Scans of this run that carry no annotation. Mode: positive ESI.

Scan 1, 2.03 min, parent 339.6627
<mz_values>84.0456 110.0714 130.0511 147.0757 156.0731 165.0758 174.0651 180.0742 189.0734 190.0608 191.0627 193.0727 207.0868 217.0699 218.0561 227.1050 235.0817 237.0942 259.0831 294.1158 304.1009 322.1115</mz_values>
<intensity_values>9 11 13 9 11 13 9 24 14 27 9 16 10 12 8 9 100 9 8 15 49 21</intensity_values>

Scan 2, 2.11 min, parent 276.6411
<mz_values>89.0198 94.0437 110.0697 111.0732 120.0815 128.0707 130.0679 139.0871 140.0040 142.0653 144.0792 149.0222 156.0621 166.0558 169.0823 169.1316 178.0605 185.0896 189.1452 205.0997 237.0922 262.0607</mz_values>
<intensity_values>20 18 100 31 24 15 20 35 21 17 21 24 15 16 14 27 16 26 14 20 16 13</intensity_values>

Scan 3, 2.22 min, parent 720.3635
<mz_values>110.0714 129.1008 195.1100 213.1289 226.1168 229.1519 244.1324 253.1305 267.1151 323.1708 328.1643 331.1566 355.1516 392.1616 428.2121 429.2162 450.2336 577.3052 578.3109 605.3019 606.3027 720.3658</mz_values>
<intensity_values>9 15 6 7 11 12 7 23 7 12 11 24 6 10 100 18 10 14 8 31 11 45</intensity_values>

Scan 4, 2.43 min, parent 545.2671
<mz_values>120.0801 129.1019 147.1125 153.1025 167.0805 169.1320 181.0970 215.1388 216.1413 226.1533 241.0807 244.1289 244.1655 245.0943 245.1283 255.1126 310.1544 328.1625 338.1295 391.2347 392.1614 393.1639</mz_values>
<intensity_values>4 4 7 4 5 4 16 100 14 7 5 7 24 12 3 5 4 13 4 8 12 3</intensity_values>

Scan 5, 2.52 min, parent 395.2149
<mz_values>110.0711 111.0745 120.0806 129.1025 130.0531 155.0921 176.0832 208.1085 217.1180 221.1017 223.1535 235.1186 246.1190 248.1143 249.0974 266.1241 267.1267 296.1562 314.1716 339.2006 345.1645 363.1766</mz_values>
<intensity_values>100 8 11 12 7 91 11 8 48 16 7 9 8 14 26 75 9 7 17 7 8 13</intensity_values>

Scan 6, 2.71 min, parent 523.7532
<mz_values>84.0816 110.0710 129.1018 133.0605 183.1492 195.1154 198.0858 199.1067 201.1226 211.1457 217.1184 218.1217 226.1190 227.1125 231.0965 244.0919 244.1285 245.1132 314.1705 315.1728 359.1185 394.1568</mz_values>
<intensity_values>5 13 21 14 9 5 5 7 7 6 100 9 6 9 8 17 13 11 28 5 7 10</intensity_values>

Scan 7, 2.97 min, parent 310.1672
<mz_values>84.0815 104.0533 115.0862 116.0704 120.0810 121.0823 125.0706 129.1023 130.0867 131.0892 147.1129 148.1168 181.0960 201.1067 209.1295 217.1342 218.1358 226.1543 244.1654 245.1275 245.1674 300.1709</mz_values>
<intensity_values>18 22 5 4 48 7 4 34 40 6 51 7 9 4 10 44 6 17 100 12 17 18</intensity_values>

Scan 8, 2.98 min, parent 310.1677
<mz_values>84.0822 103.0553 104.0527 120.0810 121.0874 125.0706 129.1021 130.0863 147.1132 148.1155 181.0948 209.1277 217.1335 218.1400 226.1546 227.1412 244.1652 245.1260 245.1680 263.1359 300.1691 301.1709</mz_values>
<intensity_values>13 4 28 57 4 4 28 39 50 6 6 10 42 9 21 6 100 9 17 4 17 5</intensity_values>

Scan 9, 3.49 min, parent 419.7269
<mz_values>120.0801 127.0862 133.0610 138.1279 155.0817 156.0849 183.1495 184.1526 213.0868 217.1338 218.1369 230.1134 231.1148 240.1703 245.1280 252.1337 302.1477 337.2224 338.2256 365.2166 371.2078 399.2008</mz_values>
<intensity_values>14 19 13 7 100 7 68 8 36 65 8 84 9 23 35 25 8 44 9 15 7 25</intensity_values>

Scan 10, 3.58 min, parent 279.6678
<mz_values>77.0392 93.0706 98.0610 103.0552 110.0726 120.0805 121.0828 126.0550 135.1069 166.0822 169.1341 171.1490 172.1510 182.1174 183.1207 195.1115 197.1255 199.1431 201.1357 217.1347 263.1407 264.1447</mz_values>
<intensity_values>5 5 6 22 5 100 8 6 8 5 11 60 7 31 5 9 7 14 6 7 21 8</intensity_values>

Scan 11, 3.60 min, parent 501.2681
<mz_values>127.0860 136.0754 137.0793 155.0809 169.1332 181.0966 197.1283 209.0912 213.0880 215.1387 216.1409 226.1183 227.1014 230.1138 258.1091 264.1330 272.1593 275.1014 292.1288 293.1320 310.2108 421.1696</mz_values>
<intensity_values>34 90 12 26 61 47 37 11 7 100 11 7 15 12 12 7 21 13 35 8 8 13</intensity_values>

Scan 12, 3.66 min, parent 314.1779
<mz_values>109.0760 110.0716 120.0805 121.0843 127.0861 143.1170 148.0776 155.0817 158.0992 195.1097 211.1446 217.1335 218.1384 219.1399 229.1270 229.1553 233.0923 233.1378 245.1272 246.1295 302.1478 303.1504</mz_values>
<intensity_values>4 4 29 10 7 4 5 16 4 4 4 100 10 4 4 5 6 4 42 10 9 5</intensity_values>

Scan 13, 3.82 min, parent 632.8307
<mz_values>120.0805 126.0542 129.1037 130.0498 147.0763 155.0831 183.1489 211.1456 217.1299 229.1534 244.1284 245.1273 263.1398 282.1098 300.1191 337.2214 360.1883 361.1929 365.2143 427.2512 581.3362 609.3322</mz_values>
<intensity_values>16 16 19 16 34 26 55 38 24 33 100 20 21 13 16 24 29 14 26 24 16 16</intensity_values>

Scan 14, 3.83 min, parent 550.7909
<mz_values>133.0604 136.0754 155.0813 156.0850 183.1497 184.1523 211.1453 213.0862 217.1329 230.1133 231.1159 235.1426 240.1697 245.1281 252.1334 263.1380 337.2223 338.2247 360.1914 365.2177 366.2198 399.2015</mz_values>
<intensity_values>8 29 27 4 29 5 6 19 19 100 11 21 12 16 16 9 42 10 4 20 6 10</intensity_values>

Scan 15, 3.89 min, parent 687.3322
<mz_values>110.0709 167.0801 183.1492 184.1069 185.0925 189.0867 211.1456 212.1026 217.0819 223.1549 229.1546 230.1572 251.1503 282.0875 288.1178 309.1450 439.2903 440.2469 461.2849 516.2056 534.2170 685.3610</mz_values>
<intensity_values>8 10 9 6 4 6 7 17 16 13 100 10 22 4 6 4 7 8 5 5 14 13</intensity_values>

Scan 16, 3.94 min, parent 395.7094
<mz_values>91.0541 119.0498 120.0805 127.0866 136.0759 137.0777 148.0774 155.0816 183.0938 217.1333 218.1358 229.1555 233.1291 234.1309 245.1290 246.1339 261.1235 286.1786 290.1485 302.1482 318.1459 371.2070</mz_values>
<intensity_values>8 12 36 14 100 14 8 49 9 93 23 37 49 12 67 12 59 9 15 24 15 10</intensity_values>

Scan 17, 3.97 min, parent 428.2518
<mz_values>130.0653 155.0596 169.0756 169.1336 171.1123 181.0970 197.1288 198.1306 199.1071 225.1380 263.1385 264.1425 280.1647 296.1964 298.1752 299.1776 314.1484 360.1913 369.2470 395.2644 397.2444 398.2469</mz_values>
<intensity_values>45 11 34 34 32 11 45 9 46 12 49 12 23 31 100 18 17 11 16 9 50 12</intensity_values>

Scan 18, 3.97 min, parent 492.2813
<mz_values>140.0704 169.1340 170.1360 184.1083 185.0930 194.0923 197.1281 202.1185 212.1023 230.1137 263.1384 264.1412 296.1965 297.1997 309.1541 310.1377 360.1900 361.1952 381.2155 395.2632 408.2221 409.2096</mz_values>
<intensity_values>23 60 8 15 11 9 56 15 17 14 100 20 42 8 9 9 39 12 9 13 12 9</intensity_values>

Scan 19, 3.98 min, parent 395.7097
<mz_values>98.0591 110.0706 119.0492 120.0812 127.0855 136.0754 137.0799 148.0737 155.0813 217.1338 218.1367 229.1535 233.1289 245.1294 246.1338 261.1214 273.1304 290.1477 302.1504 318.1415 387.2039 390.1806</mz_values>
<intensity_values>7 8 12 35 12 100 7 6 23 52 13 37 29 52 6 42 7 10 12 11 6 10</intensity_values>

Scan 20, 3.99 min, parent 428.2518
<mz_values>130.0654 169.0763 169.1338 171.1124 171.1459 181.0985 197.1285 198.1312 199.1079 236.1396 263.1378 264.1412 280.1642 296.1952 298.1754 299.1795 360.1895 369.2468 379.2322 395.2634 397.2429 398.2469</mz_values>
<intensity_values>12 8 50 45 11 13 58 7 68 8 44 8 24 34 100 17 12 12 10 12 57 14</intensity_values>

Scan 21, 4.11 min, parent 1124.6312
<mz_values>314.1808 342.1779 343.1839 344.1819 455.2617 456.2615 472.2386 472.2891 554.3228 555.3257 583.3220 584.3233 585.3271 653.4000 781.4576 782.4628 783.4606 827.4346 926.4969 927.4993 928.5030 1124.6293</mz_values>
<intensity_values>6 13 7 15 16 7 11 8 6 7 42 14 9 14 68 31 6 8 100 56 14 71</intensity_values>

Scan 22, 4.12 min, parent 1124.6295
<mz_values>229.1534 342.1804 344.1811 383.2303 455.2633 472.2376 555.3374 583.3223 584.3231 585.3459 653.3972 654.4093 682.3842 781.4559 782.4547 783.4568 827.4107 926.4965 927.4978 928.5024 929.4846 1124.6333</mz_values>
<intensity_values>11 15 13 9 14 20 9 36 18 12 15 13 9 51 36 8 11 100 53 20 9 71</intensity_values>

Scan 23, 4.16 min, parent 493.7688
<mz_values>116.0703 129.1028 130.0680 136.0760 155.0822 169.1359 183.1487 197.1283 217.1320 224.1464 229.1522 235.1441 240.1707 244.1286 245.1277 246.1274 252.1324 263.1343 337.2218 365.2176 399.2004 484.2847</mz_values>
<intensity_values>89 21 24 100 95 21 53 18 88 24 36 51 19 19 49 19 38 25 50 41 36 21</intensity_values>

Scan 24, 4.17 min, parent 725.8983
<mz_values>169.1333 197.1276 209.0880 211.1400 215.1382 217.1327 229.1533 230.1109 245.1120 246.1166 296.1962 342.1800 409.2083 427.2660 455.2578 472.2885 525.3030 555.3301 583.3217 584.3250 606.3574 624.3685</mz_values>
<intensity_values>9 21 9 8 8 10 10 11 100 12 20 17 9 11 10 8 10 8 24 10 14 10</intensity_values>

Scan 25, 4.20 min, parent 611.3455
<mz_values>86.0987 110.0734 129.1046 136.0767 169.1338 183.1440 195.1104 197.1275 209.0891 211.1463 229.1534 245.1133 296.1925 342.1777 358.1997 367.2707 395.2701 427.2702 455.2600 462.2360 583.3218 609.3089</mz_values>
<intensity_values>22 16 18 17 47 28 17 29 23 23 25 100 25 29 16 18 24 24 17 18 18 19</intensity_values>

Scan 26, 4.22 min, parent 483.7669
<mz_values>120.0798 140.0697 169.1329 197.1276 245.1619 263.1377 264.1392 292.1262 294.1783 296.1946 297.1996 310.1379 311.1381 360.1893 361.1953 365.2559 367.2719 374.2037 381.2102 393.2481 395.2618 409.2058</mz_values>
<intensity_values>21 34 96 94 17 100 25 27 14 85 24 27 16 50 19 15 15 15 32 18 35 25</intensity_values>

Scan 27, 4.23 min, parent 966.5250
<mz_values>169.1332 197.1295 263.1392 264.1414 310.1380 360.1912 361.1928 362.1951 381.2108 409.2062 410.2088 459.2578 480.2795 508.2748 509.2766 607.3445 608.3480</mz_values>
<intensity_values>4 2 11 2 3 100 18 4 3 12 3 4 5 18 5 9 3</intensity_values>

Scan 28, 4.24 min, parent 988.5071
<mz_values>183.1515 229.1558 230.1112 235.1408 252.1328 263.1389 326.2034 360.1890 361.1919 365.2186 399.2029 480.2793 481.2814 482.2938 483.2881 627.3333 724.4058 725.3928 841.4385 960.4318 986.5276 988.5070</mz_values>
<intensity_values>3 2 3 3 3 2 2 9 4 7 2 16 3 3 3 2 4 3 3 3 7 100</intensity_values>

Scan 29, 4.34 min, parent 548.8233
<mz_values>120.0792 140.0696 169.1335 184.1088 185.0939 197.1274 212.1019 217.1335 230.1132 245.1276 279.1685 296.1965 342.1800 367.2620 376.2231 395.2614 409.2103 473.2725 474.2749 507.2903 508.2752 525.3057</mz_values>
<intensity_values>43 44 83 26 22 100 19 85 31 43 24 72 23 24 34 38 21 78 25 23 20 30</intensity_values>

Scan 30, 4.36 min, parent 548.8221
<mz_values>120.0792 140.0703 169.1331 184.1082 185.0903 195.1122 197.1277 202.1202 212.1020 217.1331 230.1137 245.1294 263.1378 279.1688 296.1963 376.2215 395.2639 409.2070 473.2738 474.2760 507.2885 525.2953</mz_values>
<intensity_values>36 63 69 27 33 25 100 30 49 59 26 37 27 32 51 33 38 27 86 22 21 30</intensity_values>

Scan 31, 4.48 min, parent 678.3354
<mz_values>116.0694 129.1029 136.0762 155.0829 183.1487 184.1532 211.1445 212.1469 213.1490 229.1539 230.1128 240.0533 244.1281 258.0620 314.1868 325.1391 326.1432 326.2051 327.1393 353.1329 354.1386 450.1862</mz_values>
<intensity_values>17 7 15 5 67 13 44 9 7 16 11 7 6 11 7 100 23 27 6 66 21 9</intensity_values>

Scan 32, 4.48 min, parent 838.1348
<mz_values>120.0818 147.0724 226.1163 229.1569 245.1130 246.1189 296.1989 340.1624 365.2210 383.2362 401.1770 453.2467 455.2560 473.2817 583.3223 636.3423 653.3582 793.4243 821.4111 822.4261 827.4178 834.4713</mz_values>
<intensity_values>7 10 9 15 100 16 10 12 10 9 8 24 12 9 19 9 9 10 28 14 12 14</intensity_values>

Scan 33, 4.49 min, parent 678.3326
<mz_values>110.0707 116.0706 183.1486 211.1439 212.1487 213.1535 217.1325 229.1525 240.0517 244.1330 245.1112 258.0635 325.1397 326.1432 326.2054 327.2094 353.1331 354.1372 355.1349 450.1859 451.1759 563.2718</mz_values>
<intensity_values>5 21 68 74 12 5 6 20 7 6 8 22 100 23 25 11 59 20 6 10 7 6</intensity_values>

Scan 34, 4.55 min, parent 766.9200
<mz_values>120.0796 169.1329 183.1465 197.1274 213.0870 227.0997 229.1182 229.1549 230.1116 263.1459 296.1930 310.1364 344.1787 345.1810 381.2103 382.2164 409.2052 410.2070 455.2592 508.2765 509.2780 583.3206</mz_values>
<intensity_values>37 85 27 24 28 45 24 24 23 47 24 40 100 24 53 30 93 28 29 43 24 35</intensity_values>

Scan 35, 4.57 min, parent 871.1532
<mz_values>169.1329 195.1124 199.1072 226.1233 227.1013 229.1151 230.1157 247.1226 308.1975 326.1745 340.1601 342.1834 344.1810 345.1812 360.1940 453.2492 455.2633 545.7971 583.3235 584.3201 638.3459 653.3578</mz_values>
<intensity_values>37 31 39 33 85 54 36 35 28 30 77 39 100 38 38 63 40 38 87 30 41 57</intensity_values>

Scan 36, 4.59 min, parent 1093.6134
<mz_values>128.0730 215.0706 217.1146 227.1002 229.1097 229.1506 230.1104 245.1126 308.1905 326.2073 338.1303 342.1804 344.1790 345.1859 346.1756 454.2228 472.2355 583.3246 584.3254 926.4885 927.5162 1047.3785</mz_values>
<intensity_values>16 16 17 57 16 17 18 20 16 20 16 26 100 18 26 22 31 34 19 29 24 16</intensity_values>

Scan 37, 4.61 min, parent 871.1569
<mz_values>120.0811 129.1028 187.0707 197.1242 199.1074 201.1225 227.0992 229.1181 231.1695 233.1290 244.1230 326.2080 344.1783 345.1825 409.2449 427.2510 453.2448 455.2580 559.7844 583.3273 584.3206 647.2960</mz_values>
<intensity_values>20 23 18 20 30 19 36 19 18 19 19 22 100 27 19 22 38 24 20 30 22 18</intensity_values>

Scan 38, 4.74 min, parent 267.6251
<mz_values>84.9600 93.0720 95.0632 110.0716 111.0712 113.0639 120.0570 129.1122 140.0490 141.0524 161.9877 166.0583 167.0597 168.0622 181.0742 185.0702 187.1261 189.0470 194.0815 195.0562 211.1465 263.1109</mz_values>
<intensity_values>11 13 12 75 17 10 10 12 26 10 12 12 100 37 17 50 11 10 9 14 10 14</intensity_values>

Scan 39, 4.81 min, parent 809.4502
<mz_values>110.0676 147.0743 173.1258 211.1500 217.1185 229.1539 230.1143 244.1284 245.1271 293.1802 324.2066 335.0737 352.2020 360.1954 370.1944 495.7000 520.3208 548.3193 549.3234 551.2134 791.4414 792.4354</mz_values>
<intensity_values>29 29 22 19 22 22 24 100 28 21 26 19 32 30 25 26 22 74 36 30 83 32</intensity_values>

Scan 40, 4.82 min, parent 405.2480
<mz_values>84.0829 110.0725 129.1038 135.0860 136.0749 139.8848 156.0782 169.1333 181.0798 195.1519 211.1450 211.1815 213.0930 214.1194 215.1222 227.1156 232.1301 240.1064 287.1138 323.2336 324.2083 342.2200</mz_values>
<intensity_values>8 9 10 6 6 6 6 8 6 7 9 11 7 100 19 8 7 8 7 8 9 7</intensity_values>

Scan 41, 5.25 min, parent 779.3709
<mz_values>98.0665 120.0840 177.0446 185.0751 185.1373 195.0741 198.1239 199.1176 215.1027 226.1143 280.1431 281.1492 282.1464 307.9255 308.1370 309.1429 364.2306 389.8122 411.2120 472.2351 590.6039 719.0360</mz_values>
<intensity_values>6 8 9 9 6 6 10 9 9 10 89 22 9 6 100 36 7 7 7 22 7 7</intensity_values>

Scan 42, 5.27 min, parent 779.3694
<mz_values>86.0980 156.0804 197.0698 226.1216 244.1295 280.1404 281.1481 297.2007 302.0349 308.1378 309.1395 312.1827 377.7798 422.1878 428.1965 455.2069 469.1877 472.2435 473.2462 485.2011 609.3732 622.0192</mz_values>
<intensity_values>14 11 10 12 12 54 35 10 10 100 24 10 10 20 10 11 10 16 11 11 10 14</intensity_values>

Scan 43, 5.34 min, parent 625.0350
<mz_values>289.9451 331.9530 393.9687 413.9768 415.9693 455.9857 475.9920 477.9880 540.0049 541.0072 558.0144 622.0281 623.0300</mz_values>
<intensity_values>2 3 4 3 2 4 4 7 14 4 5 100 37</intensity_values>

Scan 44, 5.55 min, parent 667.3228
<mz_values>86.0961 129.1048 159.8921 185.0744 213.0605 259.1727 264.1123 264.2125 265.1169 292.1063 292.1681 293.1107 294.1095 338.6861 351.1299 394.1055 439.1906 498.2741 539.8709 602.0155 622.0269 623.0287</mz_values>
<intensity_values>5 10 4 6 5 4 100 4 22 69 5 35 6 8 4 6 4 5 5 5 15 8</intensity_values>

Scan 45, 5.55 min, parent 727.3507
<mz_values>84.0792 110.0720 116.0679 129.1018 179.0273 183.1482 184.1729 192.9587 211.1473 229.1581 253.1378 307.0815 326.2036 374.1587 375.1653 376.1686 402.1575 403.1533 499.2044 514.2718 606.8213 634.0287</mz_values>
<intensity_values>22 15 23 12 12 51 12 12 59 12 16 18 44 100 17 13 36 13 18 12 13 13</intensity_values>

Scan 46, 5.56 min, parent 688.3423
<mz_values>86.0942 110.0721 116.0706 183.1491 183.8817 184.1526 211.1435 212.1480 229.1549 250.0621 268.0715 269.0753 315.1855 326.2076 327.2059 335.1483 336.1504 363.1425 364.1451 427.2180 460.1979 461.1961</mz_values>
<intensity_values>9 6 13 49 5 4 58 10 9 7 25 12 4 17 9 100 18 64 10 5 17 5</intensity_values>

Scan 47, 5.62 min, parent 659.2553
<mz_values>85.0700 93.0728 95.0895 176.9915 195.0014 219.2100 251.0312 256.9575 268.1615 269.0366 274.9672 275.9711 311.2581 312.2617 330.9916 349.0050 350.0125 351.0118 536.8042 583.0154 602.0312 659.2565</mz_values>
<intensity_values>5 4 8 8 18 4 12 14 5 8 6 4 41 5 5 100 15 5 5 4 4 15</intensity_values>

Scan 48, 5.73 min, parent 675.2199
<mz_values>101.1134 103.0575 109.1045 210.9633 211.1447 234.9040 278.1317 290.9370 308.9438 309.9356 340.2613 343.1361 346.9589 364.9669 429.1696 447.1786 527.1438 565.1637 571.2877 583.1118 583.1709 584.1795</mz_values>
<intensity_values>15 17 12 20 12 14 13 45 39 12 12 16 21 61 18 19 39 16 12 12 100 25</intensity_values>

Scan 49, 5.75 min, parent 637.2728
<mz_values>98.9852 121.1019 135.1157 155.0102 173.0226 211.0360 229.0483 234.9749 237.2194 247.0561 291.0011 309.0109 311.2577 312.2596 313.2643 447.2520</mz_values>
<intensity_values>4 3 3 23 4 3 5 4 3 4 3 2 100 28 3 3</intensity_values>

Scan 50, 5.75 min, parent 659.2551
<mz_values>120.0793 121.0996 176.9929 195.0024 196.0064 251.0271 256.9583 269.0396 274.9683 311.2570 312.2593 330.9957 349.0045 349.0671 350.0043 413.2035 423.0378 453.1918 487.2434 505.2544 567.2062 659.2521</mz_values>
<intensity_values>8 5 42 25 5 6 38 29 13 76 12 30 100 6 6 8 14 7 6 20 9 52</intensity_values>

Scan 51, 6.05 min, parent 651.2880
<mz_values>91.0531 95.0857 110.1034 120.0820 135.1346 151.1550 152.1537 155.0116 157.0213 211.0369 211.1476 230.0257 261.0836 266.1260 312.0447 323.2748 325.2731 326.2747 360.2093 376.1667 485.5558 499.2600</mz_values>
<intensity_values>11 11 11 10 11 11 10 23 13 16 10 9 10 11 11 10 100 37 11 10 10 11</intensity_values>

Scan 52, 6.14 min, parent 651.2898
<mz_values>80.9610 81.0790 98.9830 135.1138 136.0859 137.0988 155.0110 167.1153 179.0195 227.1706 233.1264 251.2408 312.2800 325.2724 326.2228 326.2776 337.0495 438.2081 492.2451 548.3098 564.0320 622.0225</mz_values>
<intensity_values>11 16 16 21 14 11 16 10 11 10 11 10 12 100 11 25 12 13 13 11 11 16</intensity_values>

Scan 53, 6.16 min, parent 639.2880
<mz_values>88.0418 95.0862 97.0985 109.0983 140.0330 155.0103 211.0329 229.0475 253.0811 291.0032 305.2041 311.2549 312.2546 313.2716 314.2746 349.0437 439.9370 447.0826 455.1336 582.0192 602.0212 622.0562</mz_values>
<intensity_values>6 5 6 4 5 29 5 7 5 5 5 31 10 100 17 6 5 5 5 5 7 6</intensity_values>

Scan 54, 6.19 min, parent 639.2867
<mz_values>83.0852 88.1034 155.0110 156.0747 229.0458 257.2451 282.1541 292.0150 311.2563 312.2623 313.2715 313.3243 314.2743 316.2727 327.9882 365.0372 383.0487 393.1318 447.2530 507.0767 540.0101 602.0073</mz_values>
<intensity_values>12 11 33 12 16 17 11 12 53 21 100 22 57 12 11 15 11 12 11 12 13 16</intensity_values>

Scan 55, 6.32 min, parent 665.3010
<mz_values>84.0829 89.0555 98.9846 111.1236 155.0103 155.0507 173.0195 181.0946 229.0501 234.9758 270.1606 309.0119 339.2867 340.2906 340.6507 379.0752 383.1691 473.4598 523.4601 527.6832 622.0209 623.0359</mz_values>
<intensity_values>7 5 17 7 13 6 7 6 6 6 5 8 100 17 5 8 6 5 8 6 12 6</intensity_values>

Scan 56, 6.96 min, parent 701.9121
<mz_values>86.0973 86.1128 91.0551 96.9223 128.1136 181.0599 228.1971 228.2325 229.1981 242.1537 256.1945 293.1405 332.1448 337.1008 343.2194 350.9590 393.0610 578.3314 615.3697 628.2967 631.3696 646.3797</mz_values>
<intensity_values>20 17 13 12 11 12 100 11 17 21 23 12 11 13 11 12 11 16 16 13 12 19</intensity_values>

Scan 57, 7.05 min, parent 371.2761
<mz_values>111.0817 112.1317 116.0723 123.1190 133.0997 146.0065 175.1498 217.9517 252.0324 257.0175 269.0315 289.1991 290.9799 304.2465 308.0862 308.9905 310.0256 325.2087 327.2269 328.2279 328.3374 371.2755</mz_values>
<intensity_values>9 7 7 7 10 7 7 8 11 7 7 7 11 9 9 8 7 14 13 21 7 100</intensity_values>

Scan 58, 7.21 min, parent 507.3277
<mz_values>98.0370 111.0461 126.0588 130.0490 152.9467 155.0616 171.0557 177.0569 188.0754 214.1680 243.0136 243.1164 247.1023 262.0610 301.1442 313.2100 325.3384 381.1811 391.3651 422.2165 446.0577 507.3257</mz_values>
<intensity_values>4 4 4 4 4 6 7 5 4 4 4 5 4 5 10 6 5 5 6 5 4 100</intensity_values>

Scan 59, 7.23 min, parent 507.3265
<mz_values>98.0398 111.0461 112.0473 154.9370 156.0745 162.9099 194.9743 243.1181 269.0966 280.9133 291.2308 301.1399 312.3117 357.2352 367.3558 388.9966 395.2352 399.2167 421.2343 449.3677 465.1964 507.3274</mz_values>
<intensity_values>9 8 7 7 7 7 7 6 7 7 6 7 7 8 8 8 7 8 7 7 7 100</intensity_values>

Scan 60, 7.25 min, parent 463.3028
<mz_values>58.0541 84.0538 95.0838 142.0615 156.0822 166.0507 179.0223 185.1212 186.0880 195.0854 207.0461 209.0905 211.9341 241.0192 254.7822 258.8820 285.8053 325.2760 336.1562 345.2339 400.1945 463.3030</mz_values>
<intensity_values>8 5 6 8 7 6 6 6 7 6 6 7 7 6 6 7 6 7 6 11 6 100</intensity_values>

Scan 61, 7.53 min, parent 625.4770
<mz_values>269.9370 289.9441 292.9236 321.2408 327.2289 328.2325 331.9545 351.9596 353.9528 393.9684 413.9789 415.9748 455.9837 475.9965 477.9887 478.9890 540.0057 541.0090 558.0172 559.0197 622.0290 623.0319</mz_values>
<intensity_values>2 2 3 3 11 4 2 2 2 4 3 3 6 4 7 3 16 8 6 3 100 47</intensity_values>

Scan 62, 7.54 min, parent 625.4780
<mz_values>311.9489 321.2380 327.2273 328.2302 331.9540 349.9614 371.9601 393.9701 413.9766 455.9855 475.9891 477.9886 478.9955 540.0042 541.0080 558.0159 622.0278 623.0303</mz_values>
<intensity_values>2 2 13 2 3 2 2 4 3 5 5 7 3 13 6 5 100 62</intensity_values>

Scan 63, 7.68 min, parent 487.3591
<mz_values>112.1296 121.0677 123.0816 124.1180 140.9944 145.0953 160.0407 182.0483 185.0672 187.0736 199.1347 204.0680 210.0516 271.8428 285.1739 287.1140 302.1422 321.2483 341.7921 428.2874 430.3715 487.3579</mz_values>
<intensity_values>3 4 4 4 3 5 6 4 4 4 4 4 4 3 3 3 4 3 4 4 4 100</intensity_values>

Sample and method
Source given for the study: environmental samples
Acquired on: maXis
Preparation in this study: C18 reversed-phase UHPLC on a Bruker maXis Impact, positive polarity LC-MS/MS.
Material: bacterial isolate
Setting: cave
Project: Cave Bacteria Metabolic Profiling
